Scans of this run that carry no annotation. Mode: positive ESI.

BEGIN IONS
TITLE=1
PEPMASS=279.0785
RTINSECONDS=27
124.0622 100
108.0176 66
204.0260 50
155.9898 46
186.0144 32
92.0211 32
213.0959 18
279.0780 14
122.0466 12
125.0643 7
95.0323 6
123.0534 5
205.0290 4
65.0071 3
109.0224 3
107.0331 3
156.9926 3
110.0336 2
81.0149 2
157.9865 2
END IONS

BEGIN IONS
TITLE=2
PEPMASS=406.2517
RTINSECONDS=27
406.2510 100
145.0793 35
161.0774 30
173.0754 28
159.0579 28
133.0785 25
175.0908 22
175.0528 20
189.0711 20
125.0705 19
374.2258 19
387.1668 18
121.0769 18
361.1973 18
105.0436 17
195.1000 17
135.0563 17
213.1091 17
189.1119 15
150.0761 15
404.2446 15
404.2132 15
END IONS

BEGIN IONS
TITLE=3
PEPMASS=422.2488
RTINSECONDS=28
374.2269 100
420.2230 52
420.2698 50
133.0785 34
356.2141 34
405.1795 33
189.0723 32
147.0603 32
376.2393 31
147.0951 30
149.0772 30
159.0588 30
389.1880 29
403.1634 29
105.0420 29
145.0782 28
375.2251 28
173.0766 28
375.1737 27
161.0736 27
119.0594 26
149.0376 26
END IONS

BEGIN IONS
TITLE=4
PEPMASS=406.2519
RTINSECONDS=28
406.2515 100
145.0790 41
404.2361 38
171.0956 26
109.0377 26
149.0744 26
147.0596 21
173.0744 20
389.1897 20
93.0408 19
121.0396 19
124.0867 18
105.0429 18
133.0767 18
199.0934 18
135.0555 17
159.0955 17
163.0545 17
185.0804 16
159.0599 16
151.0521 16
404.1723 16
END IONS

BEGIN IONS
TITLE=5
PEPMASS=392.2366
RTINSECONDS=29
392.2344 100
390.1906 89
189.1103 84
390.2618 82
175.0923 77
159.0955 68
157.0807 63
159.0592 55
135.0586 54
119.0605 54
111.0544 53
163.0531 52
173.1125 49
81.0417 49
105.0426 49
163.0916 48
123.0562 47
147.0595 46
125.0350 44
173.0750 43
131.0614 41
249.1321 40
END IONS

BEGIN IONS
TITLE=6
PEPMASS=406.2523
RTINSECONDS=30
406.2498 100
387.1701 38
121.0390 36
131.0606 33
133.0779 30
149.0378 30
404.2743 29
147.0588 29
119.0591 28
161.0768 28
105.0431 26
163.0554 25
404.2348 25
197.1169 24
137.0365 22
358.2292 22
93.0416 20
145.0789 20
389.1869 19
361.1914 19
187.0939 19
199.0934 18
END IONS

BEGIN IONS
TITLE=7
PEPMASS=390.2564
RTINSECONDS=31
390.2582 100
388.2372 28
173.0761 26
161.0748 24
149.0739 23
177.0703 23
163.0537 23
145.0773 22
131.0632 22
147.0948 20
105.0429 20
133.0764 19
373.1509 19
157.0785 19
388.1725 18
173.1125 18
333.1544 17
95.0578 17
331.1415 16
187.0938 15
142.0564 15
129.0444 15
END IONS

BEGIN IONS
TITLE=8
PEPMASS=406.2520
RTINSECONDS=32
406.2520 100
147.0580 48
149.0366 41
389.1879 37
161.0764 33
189.0704 32
119.0609 31
145.0783 31
159.0958 31
109.0390 30
131.0622 29
173.0751 26
388.2399 26
404.2311 25
374.2239 24
143.0623 24
133.0786 24
387.1696 24
163.0540 24
219.0827 23
149.0745 23
121.0408 22
END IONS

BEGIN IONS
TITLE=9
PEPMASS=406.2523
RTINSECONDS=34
406.2510 100
404.2753 56
109.0402 48
404.2342 44
161.0745 43
387.1699 41
147.0586 36
375.1700 34
199.0925 34
107.0592 33
390.2509 33
171.0975 32
359.1379 31
143.0645 30
388.1805 28
233.0991 28
195.1046 27
347.1738 27
219.0840 26
197.1119 26
117.0440 26
211.0955 25
END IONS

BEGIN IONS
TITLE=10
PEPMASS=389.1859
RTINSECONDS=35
389.1864 100
346.1921 58
387.1706 22
147.0578 19
332.2126 17
105.0432 13
143.0633 11
175.0560 10
189.0715 10
173.0766 10
171.0973 9
162.0467 9
119.0604 9
159.0595 9
175.0934 8
360.2081 8
157.0783 8
183.0968 8
93.0424 8
145.0781 8
159.0962 8
176.0633 8
END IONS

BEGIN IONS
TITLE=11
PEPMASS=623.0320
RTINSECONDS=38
623.0315 100
540.0039 89
477.9854 37
558.0157 30
393.9640 23
475.9892 22
455.9835 17
413.9713 14
415.9659 13
331.9431 11
541.0076 10
289.9310 7
457.9772 7
351.9519 6
287.9365 5
290.9167 4
478.9849 4
395.9574 4
END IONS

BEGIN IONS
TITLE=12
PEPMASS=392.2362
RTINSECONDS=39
390.2575 100
390.1926 74
105.0436 51
346.1920 51
392.2342 49
147.0574 44
161.0744 41
145.0801 40
159.0970 39
107.0593 37
133.0775 35
389.1862 30
109.0389 29
143.0625 29
175.0540 28
93.0428 26
131.0613 25
133.0407 23
135.0569 22
97.0363 22
175.0928 21
189.1058 21
END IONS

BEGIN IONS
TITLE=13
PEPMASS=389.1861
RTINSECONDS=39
389.1850 100
387.1724 30
373.1918 12
331.1418 10
371.1761 10
119.0590 9
346.1926 8
145.0798 7
121.0406 7
133.0765 7
359.1768 7
163.0533 7
171.0943 7
147.0564 7
374.2593 6
123.0546 6
147.0939 6
135.0183 6
329.1593 6
143.0636 5
159.0582 5
373.1545 5
END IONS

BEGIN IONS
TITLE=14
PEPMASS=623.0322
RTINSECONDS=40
623.0326 100
540.0040 83
477.9849 31
558.0157 30
393.9639 18
475.9904 18
455.9813 16
413.9713 12
331.9444 11
415.9671 11
541.0066 10
351.9517 7
289.9319 6
457.9803 4
290.9152 4
395.9585 4
END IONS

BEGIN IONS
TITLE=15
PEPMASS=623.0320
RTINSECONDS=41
623.0311 100
540.0040 78
477.9843 28
558.0157 25
393.9625 17
475.9906 16
455.9843 15
413.9706 12
415.9662 10
541.0076 10
331.9445 9
351.9502 6
289.9303 5
457.9784 5
373.9578 4
291.9261 4
END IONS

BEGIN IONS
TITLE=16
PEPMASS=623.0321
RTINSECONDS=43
623.0317 100
540.0040 83
477.9852 32
558.0153 27
393.9626 19
475.9903 18
455.9825 15
415.9664 13
413.9702 13
331.9428 10
541.0075 9
351.9508 7
457.9805 5
289.9307 5
290.9156 4
353.9464 4
329.9509 4
269.9240 4
END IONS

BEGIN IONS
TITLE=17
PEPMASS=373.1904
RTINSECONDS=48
373.1901 100
371.1745 15
145.0795 5
165.0943 5
163.0537 5
355.1791 4
173.0759 4
147.0612 4
119.0618 4
189.0713 3
231.1174 3
135.0576 3
217.1031 3
161.0748 3
107.0569 3
151.0532 3
109.0370 3
157.0806 2
273.0936 2
187.0910 2
288.9781 2
357.1700 2
END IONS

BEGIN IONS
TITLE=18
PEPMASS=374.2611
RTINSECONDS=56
374.2603 100
356.2484 9
145.0775 5
143.0627 4
107.0588 4
147.0575 4
133.0780 4
159.0936 4
121.0745 4
372.1768 4
157.0796 3
163.0533 3
173.0765 3
105.0430 3
93.0418 3
159.0578 3
161.0743 3
311.1909 3
119.0610 3
213.1077 3
189.0702 3
95.0205 3
END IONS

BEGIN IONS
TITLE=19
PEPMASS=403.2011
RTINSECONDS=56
403.2015 100
259.1169 20
189.0721 12
401.1847 6
345.1564 4
163.0537 4
373.1557 4
173.0728 4
121.0769 4
331.1403 3
161.0714 3
357.1550 3
401.1492 3
359.1759 3
260.1201 3
151.0144 3
273.0964 3
341.1688 3
359.1436 3
157.0778 2
275.1157 2
301.1667 2
END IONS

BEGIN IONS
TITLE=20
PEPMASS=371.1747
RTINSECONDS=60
371.1747 100
173.0756 15
135.0568 13
161.0719 11
159.0985 11
157.0791 10
121.0755 9
105.0427 9
123.0565 9
163.0546 9
189.0721 8
355.1797 8
177.0716 8
131.0606 8
369.1559 8
166.0647 7
149.0733 7
119.0567 7
145.0777 7
159.0603 7
133.0780 7
213.1081 7
END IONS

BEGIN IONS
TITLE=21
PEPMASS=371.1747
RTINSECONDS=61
371.1746 100
369.1595 10
175.0908 10
95.0208 9
145.0803 9
173.0769 7
247.9191 7
171.0961 7
133.0774 7
109.0374 7
223.1323 7
81.0391 6
355.1803 6
143.0616 6
105.0430 5
163.0893 5
135.0572 5
161.0738 5
159.0933 5
259.1144 5
93.0422 5
341.1770 4
END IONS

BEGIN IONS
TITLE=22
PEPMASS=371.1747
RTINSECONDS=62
371.1737 100
133.0776 10
369.1589 9
105.0435 8
159.0949 8
95.0209 8
119.0606 7
159.0563 7
121.0756 6
97.0384 5
229.0582 5
137.0712 5
145.0789 5
173.0752 5
183.0983 5
117.0473 4
163.0529 4
173.1125 4
149.0366 4
353.1617 4
134.0782 4
143.0609 4
END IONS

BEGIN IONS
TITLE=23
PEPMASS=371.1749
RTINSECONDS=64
371.1742 100
369.1584 5
133.0787 5
315.1448 5
135.0577 5
149.0725 5
145.0791 4
159.0601 4
147.0950 4
259.1175 4
121.0782 4
105.0416 4
353.1618 4
157.0798 4
91.0254 3
159.0930 3
299.1480 3
111.0548 3
109.0380 3
93.0406 3
355.1870 3
147.0563 3
END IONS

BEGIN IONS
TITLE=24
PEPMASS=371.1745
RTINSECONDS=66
371.1748 100
107.0601 7
369.1587 7
123.0562 5
109.0742 5
135.0609 5
247.9175 4
133.0773 4
145.0786 4
158.0823 4
189.0677 4
131.0614 4
147.0957 4
125.0711 3
121.0743 3
159.0562 3
173.0753 3
355.1789 3
215.1245 3
171.0957 3
175.0932 3
135.0925 3
END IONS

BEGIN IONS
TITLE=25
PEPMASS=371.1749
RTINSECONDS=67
371.1741 100
119.0602 7
145.0807 7
133.0766 5
189.0701 5
159.0920 5
369.1552 5
107.0589 4
121.0420 4
259.1190 4
121.0744 4
131.0611 4
81.0384 4
171.0942 4
328.2219 3
123.0548 3
149.0733 3
135.0566 3
105.0425 3
95.0202 3
174.0786 3
355.1755 3
END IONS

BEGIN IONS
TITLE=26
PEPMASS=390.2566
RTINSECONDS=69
390.2580 100
319.1432 35
105.0426 34
373.1901 33
388.1739 33
357.1577 32
119.0597 27
205.0674 27
371.1775 26
175.0541 26
317.1595 25
189.1097 23
347.1747 23
387.1659 20
327.1837 19
329.1618 18
345.1638 17
189.0719 16
135.0580 16
233.1009 16
147.0592 15
151.0536 15
END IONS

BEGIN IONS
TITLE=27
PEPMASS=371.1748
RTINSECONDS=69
371.1754 100
145.0783 8
119.0601 8
177.0710 8
131.0612 7
147.0594 6
123.0571 6
157.0782 5
161.0749 5
173.0739 5
199.1305 5
159.0598 5
169.0787 4
369.1941 4
137.0668 4
109.0395 4
133.0775 4
95.0229 4
95.0565 4
181.0839 4
107.0590 4
355.1805 4
END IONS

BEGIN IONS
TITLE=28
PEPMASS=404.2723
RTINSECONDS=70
404.2734 100
358.2310 85
359.2319 39
389.1855 29
387.1768 28
161.0772 24
357.1558 19
221.0625 17
109.0746 17
233.0979 17
301.1645 16
373.1539 16
358.1620 15
105.0438 14
170.1358 14
175.0530 13
135.0558 13
145.0773 13
207.0813 12
163.0926 12
173.0764 12
373.1878 12
END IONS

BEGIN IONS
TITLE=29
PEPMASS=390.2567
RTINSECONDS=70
390.2573 100
357.1610 30
388.1734 25
317.1628 25
373.1881 24
219.0835 23
329.1591 22
371.1745 22
161.0750 22
163.0531 21
177.0716 21
157.0805 19
119.0596 19
189.0713 18
185.1144 16
327.1887 16
341.1648 15
107.0582 15
191.0869 15
175.0913 15
145.0772 14
387.1715 14
END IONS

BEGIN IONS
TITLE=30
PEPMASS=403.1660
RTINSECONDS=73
358.2298 100
359.2318 27
403.1641 25
251.1101 23
369.1609 10
301.1655 9
340.2174 8
387.1712 7
147.0964 7
357.1600 7
173.0760 7
193.0906 6
373.1541 6
171.0962 6
157.0793 6
371.1718 6
401.1851 6
119.0608 6
247.1181 5
143.0621 5
177.0712 5
135.0558 5
END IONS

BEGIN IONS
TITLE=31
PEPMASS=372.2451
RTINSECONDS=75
177.0717 100
131.0598 82
105.0422 57
185.1113 55
133.0795 53
213.1091 50
259.1174 49
372.2441 47
161.0767 46
159.0972 45
169.0783 44
93.0422 43
121.0751 43
163.0533 42
119.0572 41
145.0780 40
107.0590 40
173.0754 39
147.0958 39
166.0634 38
189.0699 38
313.9312 37
END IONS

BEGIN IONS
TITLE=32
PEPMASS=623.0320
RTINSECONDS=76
623.0319 100
540.0041 92
477.9850 35
558.0163 28
393.9639 18
475.9900 17
455.9836 17
415.9657 12
413.9698 12
541.0076 10
331.9439 9
289.9318 6
351.9522 5
457.9793 5
END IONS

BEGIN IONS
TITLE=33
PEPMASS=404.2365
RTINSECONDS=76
358.2286 100
359.2333 24
192.0835 7
205.0928 6
340.2178 6
193.0906 5
133.0767 5
177.0719 5
159.0606 4
145.0790 4
159.0950 4
215.0895 4
163.0549 4
135.0556 4
175.0540 4
161.0761 4
131.0611 4
149.0374 3
149.0759 3
190.0694 3
147.0570 3
387.1684 3
END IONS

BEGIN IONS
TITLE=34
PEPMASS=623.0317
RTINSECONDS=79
623.0319 100
540.0037 87
477.9854 33
558.0137 29
393.9634 19
455.9835 17
475.9899 17
413.9703 12
415.9669 12
541.0073 11
331.9453 8
289.9318 7
351.9508 6
457.9771 6
478.9849 5
291.9260 4
329.9472 4
373.9550 4
395.9600 4
290.9159 4
353.9468 4
559.0165 4
END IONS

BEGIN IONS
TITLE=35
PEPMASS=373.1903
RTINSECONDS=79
373.1903 100
371.1743 37
105.0408 6
371.2603 4
171.0969 4
161.0760 3
147.0584 3
217.0635 3
163.0541 3
259.1113 3
325.1715 3
107.0591 3
145.0780 3
175.0554 3
58.0345 3
157.0802 3
145.0406 3
177.0707 3
327.1570 3
122.0740 3
211.0954 2
247.1207 2
END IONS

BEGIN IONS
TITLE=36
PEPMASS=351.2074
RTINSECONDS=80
157.0796 100
105.0428 99
145.0788 90
161.0751 88
159.0955 80
119.0602 78
135.0576 73
149.0746 71
131.0610 67
107.0595 65
93.0427 63
143.0620 54
173.0754 52
147.0568 51
121.0748 51
159.0587 50
133.0775 50
171.0953 49
173.1129 48
147.0951 47
349.1515 47
201.1103 41
END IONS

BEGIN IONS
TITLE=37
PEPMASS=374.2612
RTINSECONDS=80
374.2609 100
119.0596 31
145.0785 27
163.0534 26
135.0564 23
171.0977 22
177.0714 22
133.0772 21
105.0429 20
372.1801 20
157.0789 19
175.0897 19
145.0418 17
117.0459 16
143.0608 16
161.0769 15
91.0260 15
199.0959 14
203.0532 14
131.0602 14
147.0578 14
93.0411 14
END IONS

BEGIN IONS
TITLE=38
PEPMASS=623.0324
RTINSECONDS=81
623.0314 100
540.0038 78
477.9856 29
558.0146 25
393.9633 18
475.9889 15
455.9815 15
415.9677 11
413.9701 10
541.0051 9
331.9437 9
289.9308 6
351.9521 5
478.9824 4
457.9800 4
END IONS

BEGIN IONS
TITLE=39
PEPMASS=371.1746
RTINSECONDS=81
371.1741 100
145.0812 13
355.1829 9
147.0574 7
105.0410 7
239.1283 7
161.0733 6
121.0754 6
95.0586 6
157.0815 6
91.0257 6
177.0782 6
95.0208 6
79.0238 5
121.0399 5
259.1183 5
257.1410 5
353.1623 5
109.0755 5
131.0609 5
316.1920 5
185.1076 5
END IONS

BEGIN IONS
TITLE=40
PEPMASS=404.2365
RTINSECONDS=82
358.2292 100
359.2314 18
192.0837 8
193.0898 7
205.0919 7
340.2172 6
271.0813 6
215.0892 5
177.0717 4
157.0787 4
163.0529 3
173.0771 3
96.0529 3
143.0615 3
169.0817 3
204.0841 3
191.0811 3
119.0611 3
183.0972 3
135.0560 3
131.0621 3
149.0758 3
END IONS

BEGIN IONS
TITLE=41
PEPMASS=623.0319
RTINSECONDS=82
623.0324 100
540.0045 80
477.9859 29
558.0158 26
475.9892 18
393.9641 17
455.9834 15
413.9706 10
541.0068 10
415.9665 10
331.9436 9
351.9503 7
289.9312 6
457.9778 5
478.9848 5
353.9474 4
END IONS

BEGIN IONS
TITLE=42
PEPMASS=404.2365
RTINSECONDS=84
358.2281 100
359.2317 20
271.0816 11
192.0831 10
205.0910 7
193.0907 7
340.2174 7
105.0433 6
131.0603 6
215.0899 5
119.0602 5
191.0837 4
145.0789 4
175.0540 4
149.0372 4
149.0738 4
373.1576 4
143.0641 4
159.0942 4
151.0509 4
147.0572 3
206.0973 3
END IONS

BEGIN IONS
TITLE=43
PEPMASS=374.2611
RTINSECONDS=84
374.2607 100
247.1161 79
372.1780 74
119.0609 69
163.0524 62
107.0584 51
157.0791 47
131.0620 45
233.1016 42
372.2401 38
161.0761 37
147.0939 37
105.0450 36
191.0905 36
109.0751 35
177.0717 35
155.0614 34
121.0413 33
175.0520 32
159.0945 32
123.0565 30
217.0672 30
END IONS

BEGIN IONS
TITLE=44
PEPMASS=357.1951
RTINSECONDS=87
357.1939 100
355.1815 14
355.2160 8
119.0607 7
105.0433 5
161.0747 5
300.1615 5
157.0794 4
215.0878 4
217.1031 4
173.0727 4
143.0631 3
93.0418 3
316.2161 3
189.0712 3
131.0622 3
193.0810 3
109.0374 3
147.0601 3
95.0559 3
203.0824 3
123.0561 2
END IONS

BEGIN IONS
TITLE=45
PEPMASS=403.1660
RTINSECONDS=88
259.1164 100
189.0697 51
358.2287 39
233.1006 30
373.1908 27
387.1724 25
401.1866 25
357.1217 25
271.0789 21
301.1680 17
371.1417 15
147.0588 15
371.1743 15
149.0731 14
343.1723 14
369.1602 14
273.1274 14
119.0590 13
373.1520 13
221.0601 13
219.0459 12
316.1552 12
END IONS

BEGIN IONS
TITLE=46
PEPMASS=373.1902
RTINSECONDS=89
373.1906 100
371.1747 71
233.0987 36
203.0489 13
343.1425 12
355.1801 6
173.1129 6
145.0806 5
107.0589 5
175.0525 5
357.1591 5
119.0596 5
341.1687 4
301.1666 4
147.0182 4
100.9426 4
91.0253 4
155.0648 4
143.0615 4
121.0764 3
159.0578 3
187.0935 3
END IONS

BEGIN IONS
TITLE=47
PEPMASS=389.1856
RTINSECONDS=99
389.1851 100
387.1672 32
371.1781 12
369.1591 10
189.0707 7
341.1237 7
343.1777 7
133.0783 7
341.1660 6
161.0748 6
149.0728 6
147.0584 6
373.1909 6
357.1538 5
359.1766 5
299.1490 4
314.2391 4
173.0773 4
343.1350 4
171.0951 4
203.0497 4
157.0818 4
END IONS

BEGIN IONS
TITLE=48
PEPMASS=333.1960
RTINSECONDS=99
161.0752 100
145.0785 86
107.0588 68
133.0772 68
143.0626 67
105.0429 64
177.0701 56
159.0952 55
131.0618 55
135.0567 53
119.0600 51
171.0962 49
157.0785 46
239.1281 44
183.0967 40
187.0944 40
121.0772 39
213.1091 37
173.0758 37
272.1884 36
175.0926 35
155.0638 35
END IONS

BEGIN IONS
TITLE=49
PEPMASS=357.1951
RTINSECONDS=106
357.1949 100
355.1792 18
119.0593 5
339.1820 5
93.0410 5
149.0756 4
161.0755 4
171.0970 4
121.0383 4
133.0782 3
159.0948 3
97.0392 3
117.0425 3
147.0581 3
145.0777 3
181.0816 3
316.2159 3
183.0952 3
317.2025 2
133.0430 2
157.0794 2
201.1468 2
END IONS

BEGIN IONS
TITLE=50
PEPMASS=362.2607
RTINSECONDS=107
119.0599 100
157.0808 94
159.0960 93
105.0426 93
145.0784 92
131.0616 87
143.0618 86
169.0814 78
155.0645 77
183.0975 74
147.0949 65
133.0771 63
171.0967 61
109.0390 55
161.0764 55
156.0703 54
135.0574 54
173.1124 54
123.0552 53
121.0757 53
149.0732 52
93.0403 48
END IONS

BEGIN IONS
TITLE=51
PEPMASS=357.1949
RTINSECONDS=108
357.1943 100
355.1778 18
149.0754 5
173.0748 5
105.0434 4
119.0599 4
93.0411 3
143.0634 3
133.0458 3
145.0771 3
169.0846 3
133.0770 3
239.1248 3
159.0977 2
135.0605 2
185.1219 2
121.0398 2
107.0592 2
341.1584 2
91.0257 2
175.0897 2
317.2000 2
END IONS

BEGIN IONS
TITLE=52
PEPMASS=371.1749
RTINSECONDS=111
371.1758 100
355.1842 6
157.0780 6
369.1565 5
145.0801 5
369.1985 4
119.0592 4
151.0539 3
147.0577 3
313.9333 3
299.1496 3
107.0563 3
163.0506 3
123.0548 3
217.0683 3
95.0552 3
135.0573 3
175.0921 3
213.1019 3
137.0734 3
177.0690 3
229.9013 3
END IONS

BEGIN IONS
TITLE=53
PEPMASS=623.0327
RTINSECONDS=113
623.0319 100
540.0046 87
477.9856 32
558.0150 29
393.9637 19
475.9905 18
455.9832 17
413.9705 12
415.9660 12
541.0070 9
331.9449 9
351.9506 6
289.9326 5
457.9794 5
373.9562 4
353.9469 4
291.9247 4
269.9259 4
END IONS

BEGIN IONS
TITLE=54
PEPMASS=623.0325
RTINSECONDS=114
623.0320 100
540.0033 91
477.9849 36
558.0151 31
393.9632 21
475.9901 19
455.9818 19
415.9671 14
413.9698 12
331.9436 12
541.0079 12
351.9513 8
457.9797 7
289.9298 6
353.9479 5
373.9560 4
478.9845 4
END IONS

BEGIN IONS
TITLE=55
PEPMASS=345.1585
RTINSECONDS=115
345.1580 100
163.0540 23
135.0565 19
145.0781 17
107.0583 16
161.0748 15
143.0619 15
175.0548 15
177.0707 15
133.0766 14
131.0616 14
119.0583 14
183.0978 13
93.0416 13
147.0595 12
123.0539 12
343.2148 12
105.0441 12
197.1133 11
169.0806 11
149.0721 10
157.0788 10
END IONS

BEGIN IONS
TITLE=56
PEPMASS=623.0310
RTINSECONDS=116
623.0316 100
540.0039 85
477.9843 32
558.0146 29
393.9634 20
475.9898 19
455.9830 16
415.9659 11
413.9711 10
331.9437 9
541.0056 9
289.9310 7
351.9503 7
457.9793 6
395.9598 4
333.9406 4
269.9256 4
END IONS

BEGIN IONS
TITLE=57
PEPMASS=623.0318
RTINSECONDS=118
623.0319 100
540.0034 89
477.9854 33
558.0151 29
393.9636 21
455.9822 20
475.9899 19
415.9664 13
331.9449 10
413.9706 10
541.0059 9
351.9509 8
289.9321 6
457.9795 6
353.9469 5
END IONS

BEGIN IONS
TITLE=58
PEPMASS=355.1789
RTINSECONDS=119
355.1803 100
105.0432 14
95.0569 12
157.0785 10
149.0711 10
177.1069 9
145.0782 8
298.1448 7
183.0960 7
133.0780 6
147.0939 6
107.0581 6
109.0401 6
139.0530 6
175.0884 6
121.0753 5
353.1625 5
123.0929 5
110.0420 5
159.0600 5
99.0148 5
135.0929 5
END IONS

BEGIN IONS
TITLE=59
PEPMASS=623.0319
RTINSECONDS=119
623.0324 100
540.0034 89
477.9847 34
558.0150 28
393.9638 19
475.9896 18
455.9811 16
413.9720 12
415.9666 11
331.9442 10
541.0063 9
289.9312 6
351.9514 6
457.9804 5
395.9607 4
290.9145 4
478.9816 4
END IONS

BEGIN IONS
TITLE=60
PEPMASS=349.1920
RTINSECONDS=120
131.0609 100
119.0596 94
145.0788 81
135.0569 80
147.0587 78
133.0786 71
183.0972 68
143.0620 67
157.0797 64
105.0434 63
149.0751 61
175.0549 58
147.0941 57
159.0590 57
155.0634 55
189.0718 55
169.0798 53
121.0760 52
91.0256 52
161.0755 51
199.0928 50
107.0585 48
END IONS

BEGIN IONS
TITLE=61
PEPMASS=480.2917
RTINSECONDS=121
480.2884 100
118.0615 33
448.2626 32
333.1273 11
162.0923 10
58.0319 10
167.0536 10
375.1490 7
359.1785 7
430.2535 7
325.1350 7
147.0924 7
189.1065 6
462.2867 6
174.0803 6
449.2668 6
365.1458 6
451.1933 6
185.0239 6
379.1813 6
203.0872 6
247.0751 6
END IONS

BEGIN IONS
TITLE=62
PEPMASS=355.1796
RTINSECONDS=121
355.1779 100
119.0607 14
133.0780 14
161.0759 13
109.0724 12
131.0633 12
157.0785 10
187.1273 10
105.0434 9
147.0934 9
281.1765 9
137.0737 9
121.0755 8
337.1582 8
109.0367 8
123.0913 7
154.0723 7
145.0768 7
151.0473 7
162.1139 7
307.1435 7
158.0870 7
END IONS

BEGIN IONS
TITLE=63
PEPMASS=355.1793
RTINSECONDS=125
355.1782 100
133.0766 16
105.0426 15
159.0950 14
119.0632 12
185.1151 11
135.0551 10
143.0609 10
109.0373 10
93.0405 9
157.0788 9
161.0765 8
199.0921 8
353.1605 8
147.0930 7
290.1957 7
107.0600 7
175.0912 7
187.1273 7
145.0785 6
189.1123 6
151.0481 6
END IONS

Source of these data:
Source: Sarcophyton glaucum
Mass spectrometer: maXis
Method: C18 reverse phase, ESI positive, maXis
Latitude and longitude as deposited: 7.08 N, 134.26 E
Setting: Turtle Cove
Extract: dichloromethane-methanol (1:1)
Strain: S. glaucum clade D
Material: soft coral crude extract
Project: Sarcophyton coral samples from Palau
